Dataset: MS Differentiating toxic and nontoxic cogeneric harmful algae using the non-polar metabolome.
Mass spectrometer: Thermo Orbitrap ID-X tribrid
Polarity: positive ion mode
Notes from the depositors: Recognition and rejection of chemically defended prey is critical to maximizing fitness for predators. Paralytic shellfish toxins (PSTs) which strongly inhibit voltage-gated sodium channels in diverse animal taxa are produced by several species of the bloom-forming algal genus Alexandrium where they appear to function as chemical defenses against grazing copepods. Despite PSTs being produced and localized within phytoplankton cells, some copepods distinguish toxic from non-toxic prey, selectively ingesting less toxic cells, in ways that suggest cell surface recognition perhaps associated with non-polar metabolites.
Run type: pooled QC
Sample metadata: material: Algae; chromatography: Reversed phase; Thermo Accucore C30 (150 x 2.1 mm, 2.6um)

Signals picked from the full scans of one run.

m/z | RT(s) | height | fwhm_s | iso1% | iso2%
800.604 | 201 | 1.1e7 | 4 | 55 | 15
744.599 | 203 | 8.0e7 | 4 | 48 | 13
806.541 | 203 | 1.2e7 | 4 | 52 | 14
874.619 | 203 | 6.0e6 | 4 | 67 | 21
788.604 | 204 | 1.5e7 | 4 | 52 | 14
397.415 | 205 | 1.3e8 | 5 | 28 | 4
793.823 | 205 | 4.8e7 | 4 | 55 | 15
484.520 | 205 | 4.1e7 | 5 | 31 | 5
498.536 | 205 | 2.4e7 | 5 | 34 | 6
854.584 | 205 | 5.1e6 | 4 | 49 | 13
774.588 | 208 | 1.3e7 | 5 | 53 | 15
799.620 | 208 | 8.7e6 | 3 | 50 | 15
824.604 | 208 | 6.5e6 | 3 | 61 | 13
764.604 | 208 | 6.0e6 | 4 | 51 | 13
626.478 | 209 | 3.0e7 | 3 | 45 | 10
650.478 | 210 | 5.3e7 | 4 | 44 | 11
772.573 | 210 | 3.5e7 | 4 | 51 | 12
678.509 | 210 | 5.4e6 | 4 | 52 | 12
784.524 | 210 | 1.3e8 | 4 | 44 | 13
884.555 | 210 | 1.1e7 | 6 | 53 | 13
830.614 | 211 | 3.7e7 | 4 | 55 | 16
602.499 | 212 | 8.8e7 | 3 | 37 | 7
786.588 | 212 | 4.4e7 | 4 | 51 | 15
1094.683 | 214 | 8.6e6 | 4 | 70 | 25
810.541 | 214 | 5.3e6 | 5 | 49 | 20
814.619 | 215 | 1.4e9 | 4 | 54 | 16
730.583 | 215 | 1.7e8 | 5 | 46 | 11
626.478 | 217 | 2.2e7 | 4 | 44 | 9
900.560 | 217 | 8.6e6 | 5 | 58 | 17
924.270 | 217 | 6.0e6 | 4 | 73 | 58
774.588 | 217 | 3.9e7 | 4 | 51 | 14
867.594 | 217 | 8.9e6 | 6 | 58 | 20
742.547 | 218 | 1.3e7 | 4 | 44 | 12
840.635 | 218 | 6.3e6 | 4 | 59 | 20
752.567 | 218 | 2.0e7 | 4 | 46 | 11
531.408 | 218 | 1.3e7 | 4 | 34 | 7
576.466 | 218 | 7.0e6 | 4 | 38 | 8
714.588 | 219 | 1.7e7 | 4 | 47 | 10
564.429 | 220 | 1.6e7 | 4 | 30 | 4
592.461 | 220 | 1.2e7 | 4 | 38 | 7
652.494 | 221 | 4.7e7 | 4 | 46 | 11
657.449 | 221 | 6.0e6 | 4 | 53 | 12
680.525 | 221 | 5.9e6 | 4 | 48 | 13
750.588 | 221 | 2.0e7 | 4 | 46 | 12
664.494 | 222 | 5.1e6 | 4 | 44 | 10
676.494 | 223 | 1.1e8 | 4 | 47 | 12
681.449 | 223 | 1.5e7 | 4 | 48 | 11
704.525 | 223 | 1.6e7 | 4 | 51 | 13
1144.699 | 224 | 7.1e6 | 4 | 65 | 25
760.201 | 224 | 7.0e6 | 6 | 52 | 37
816.634 | 226 | 1.4e7 | 3 | 65 | 18
633.449 | 227 | 7.7e6 | 2 | 38 | 9
628.494 | 227 | 4.6e7 | 3 | 44 | 9
932.631 | 227 | 9.0e6 | 4 | 59 | 14
1070.683 | 228 | 6.9e6 | 4 | 52 | 25
1600.200 | 230 | 6.3e7 | 4 | 103 | 57
800.604 | 231 | 2.4e9 | 6 | 54 | 16
700.572 | 233 | 2.8e7 | 5 | 43 | 10
809.588 | 233 | 2.4e7 | 8 | 48 | 13
822.585 | 233 | 9.5e6 | 8 | 61 | -
698.499 | 234 | 5.5e6 | 4 | 45 | 11
678.509 | 234 | 1.8e8 | 4 | 46 | 12
826.619 | 234 | 1.9e7 | 4 | 50 | 15
762.528 | 235 | 1.5e7 | 4 | 43 | 10
683.465 | 235 | 9.1e6 | 3 | 48 | 13
772.630 | 236 | 1.6e7 | 4 | 49 | 11
706.541 | 236 | 1.2e7 | 4 | 44 | 14
834.573 | 238 | 4.4e7 | 4 | 54 | 13
952.666 | 238 | 7.6e6 | 3 | 64 | 25
982.646 | 238 | 5.1e6 | 4 | 54 | 20
512.551 | 240 | 3.2e7 | 4 | 36 | 6
849.886 | 240 | 2.7e7 | 4 | 59 | 18
526.567 | 240 | 1.9e7 | 5 | 35 | 6
425.447 | 241 | 9.7e7 | 4 | 30 | 4
654.509 | 242 | 1.5e7 | 4 | 45 | 10
802.618 | 242 | 2.8e7 | 4 | 68 | 18
578.478 | 242 | 1.3e7 | 4 | 41 | 6
628.494 | 242 | 9.0e6 | 4 | 42 | 9
823.604 | 243 | 1.4e7 | 4 | 49 | 14
998.289 | 243 | 1.3e7 | 4 | 91 | 68
800.603 | 246 | 9.8e7 | 8 | 54 | 14
812.555 | 246 | 4.3e7 | 5 | 47 | 11
704.525 | 248 | 1.4e8 | 4 | 50 | 13
732.556 | 248 | 2.0e7 | 5 | 52 | 15
709.480 | 249 | 1.2e7 | 4 | 46 | 11
680.525 | 249 | 7.3e6 | 4 | 56 | 10
630.509 | 250 | 9.9e6 | 4 | - | -
795.573 | 250 | 1.7e7 | 4 | 46 | 12
842.650 | 252 | 7.1e7 | 4 | 56 | 16
758.614 | 253 | 2.6e7 | 6 | 47 | 12
834.220 | 255 | 5.5e6 | 8 | 69 | 42
742.619 | 256 | 4.9e7 | 4 | 51 | 13
604.494 | 256 | 1.3e7 | 4 | 38 | 9
680.525 | 257 | 1.8e8 | 4 | 48 | 12
708.556 | 257 | 2.1e7 | 5 | 54 | 13
685.480 | 257 | 2.0e7 | 5 | 49 | 10
770.578 | 257 | 1.8e7 | 4 | 48 | 12
689.550 | 260 | 7.3e6 | 5 | 38 | 9
672.524 | 260 | 5.3e6 | 5 | 47 | 5
758.572 | 264 | 3.9e7 | 5 | 54 | 15
730.541 | 264 | 4.0e8 | 4 | 52 | 14
735.495 | 264 | 2.6e7 | 6 | 55 | 13
580.494 | 265 | 2.9e7 | 6 | 37 | 7
590.514 | 267 | 5.3e7 | 5 | 41 | 8
572.504 | 267 | 1.7e7 | 6 | 40 | 8
766.560 | 267 | 6.1e6 | 5 | 44 | 9
820.594 | 268 | 1.0e7 | 4 | 51 | 16
585.449 | 269 | 1.2e7 | 6 | 38 | 5
792.575 | 269 | 2.1e7 | 4 | 47 | 12
612.496 | 269 | 5.6e6 | 4 | 38 | 10
656.525 | 270 | 1.0e7 | 3 | 37 | 8
800.604 | 270 | 5.1e6 | 5 | 49 | 13
635.464 | 271 | 3.6e7 | 6 | 46 | 10
1247.940 | 272 | 5.5e6 | 6 | 86 | 36
604.494 | 272 | 1.6e7 | 6 | 36 | 7
630.509 | 273 | 2.2e8 | 5 | 44 | 10
828.635 | 273 | 2.1e8 | 4 | 55 | 16
728.604 | 273 | 1.2e8 | 4 | 49 | 13
658.541 | 273 | 9.1e6 | 7 | 47 | 12
613.483 | 273 | 7.5e6 | 4 | 40 | 11
285.242 | 273 | 5.2e6 | 4 | 23 | -
682.541 | 273 | 4.8e6 | 4 | 38 | 10
1072.307 | 273 | 2.0e7 | 4 | 100 | 86
746.578 | 276 | 2.0e7 | 4 | 44 | 10
610.184 | 276 | 5.8e6 | 4 | 32 | 29
751.533 | 277 | 5.8e6 | 4 | 46 | 14
656.525 | 277 | 6.9e6 | 6 | 50 | 9
732.556 | 281 | 1.7e7 | 5 | 50 | 14
604.530 | 283 | 1.8e7 | 4 | 44 | 8
586.519 | 283 | 7.3e6 | 4 | 40 | 8
1054.653 | 283 | 5.4e6 | 6 | 72 | 24
453.478 | 287 | 6.9e7 | 4 | 32 | 5
540.583 | 287 | 3.2e7 | 4 | 37 | 6
554.598 | 287 | 2.0e7 | 4 | 39 | 7
905.949 | 287 | 6.9e6 | 4 | 68 | 19
908.239 | 287 | 5.6e6 | 4 | 78 | 49
687.496 | 287 | 8.1e6 | 5 | 46 | 10
611.465 | 287 | 6.1e6 | 5 | 42 | 11
920.697 | 288 | 7.1e7 | 4 | 63 | 22
682.541 | 288 | 4.0e7 | 4 | 47 | 11
606.509 | 288 | 1.8e7 | 4 | 39 | 8
1115.924 | 289 | 5.9e6 | 4 | 74 | 25
750.559 | 291 | 1.3e8 | 7 | 54 | 14
764.574 | 291 | 1.3e8 | 7 | 54 | 15
680.480 | 291 | 6.9e7 | 5 | 48 | 11
663.454 | 291 | 4.2e7 | 5 | 44 | 10
1413.006 | 291 | 3.9e7 | 4 | 104 | 49
1427.021 | 291 | 2.3e7 | 4 | 99 | 51
1342.927 | 291 | 1.6e7 | 4 | 87 | 39
1370.958 | 291 | 1.4e7 | 4 | 111 | 46
778.590 | 291 | 8.5e6 | 6 | 51 | 18
736.543 | 292 | 5.2e6 | 7 | 41 | 13
708.512 | 292 | 6.7e7 | 6 | 47 | 11
632.525 | 292 | 1.7e7 | 5 | 41 | -
682.541 | 301 | 8.9e6 | 6 | 52 | 11
656.525 | 301 | 7.7e6 | 6 | 44 | 10
637.480 | 305 | 5.5e6 | 5 | 42 | 8
632.525 | 306 | 1.7e7 | 5 | 43 | 10
1146.326 | 308 | 1.0e7 | 4 | 108 | 100
684.203 | 309 | 1.2e7 | 5 | 61 | 36
922.713 | 311 | 1.2e8 | 4 | 64 | 21
719.593 | 314 | 6.4e6 | 5 | 51 | 11
906.682 | 316 | 1.2e8 | 4 | 61 | 19
608.525 | 316 | 7.9e7 | 4 | 42 | 9
613.480 | 316 | 1.9e7 | 4 | 44 | 8
1203.971 | 316 | 7.8e6 | 4 | 72 | 32
591.498 | 316 | 4.9e6 | 4 | 40 | 8
909.537 | 319 | 7.2e7 | 5 | 75 | 22
891.527 | 319 | 1.2e7 | 5 | 69 | 18
996.642 | 319 | 1.1e7 | 6 | 75 | 20
908.530 | 319 | 6.0e6 | 5 | - | -
1010.658 | 319 | 5.0e6 | 4 | 77 | 22
634.541 | 319 | 8.6e6 | 4 | 43 | 9
818.591 | 320 | 8.4e6 | 5 | 46 | 13
663.496 | 324 | 3.2e7 | 6 | 47 | 9
526.519 | 324 | 1.1e7 | 4 | 40 | 7
856.666 | 324 | 1.1e7 | 4 | 60 | 18
756.635 | 324 | 6.9e6 | 5 | 46 | 14
1304.002 | 324 | 6.6e6 | 5 | 87 | 39
313.274 | 324 | 5.5e6 | 6 | 20 | -
658.541 | 324 | 2.9e8 | 6 | 45 | 11
686.572 | 324 | 1.5e7 | 7 | 52 | 11
641.514 | 324 | 7.5e6 | 6 | 50 | 10
982.257 | 325 | 6.3e6 | 8 | 66 | 53
925.532 | 325 | 3.9e7 | 5 | 74 | 22
774.609 | 327 | 9.3e6 | 4 | 45 | 11
684.556 | 328 | 1.5e8 | 5 | 47 | 12
689.511 | 328 | 1.7e7 | 6 | 45 | 11
712.588 | 329 | 1.1e7 | 6 | 50 | 14
810.603 | 330 | 2.2e7 | 4 | 59 | 17
610.483 | 331 | 5.5e6 | 5 | 46 | 8
930.679 | 340 | 7.0e6 | 4 | 62 | 23
908.698 | 340 | 3.1e8 | 5 | 61 | 20
584.525 | 340 | 1.1e7 | 5 | 37 | 7
589.480 | 341 | 8.8e6 | 6 | 42 | 8
482.512 | 341 | 8.1e6 | 7 | 16 | 2
1155.971 | 341 | 6.3e6 | 4 | 76 | 31
481.509 | 343 | 2.4e7 | 8 | - | -
710.572 | 343 | 1.0e7 | 5 | 50 | 12
1220.345 | 343 | 1.2e7 | 4 | 112 | 109
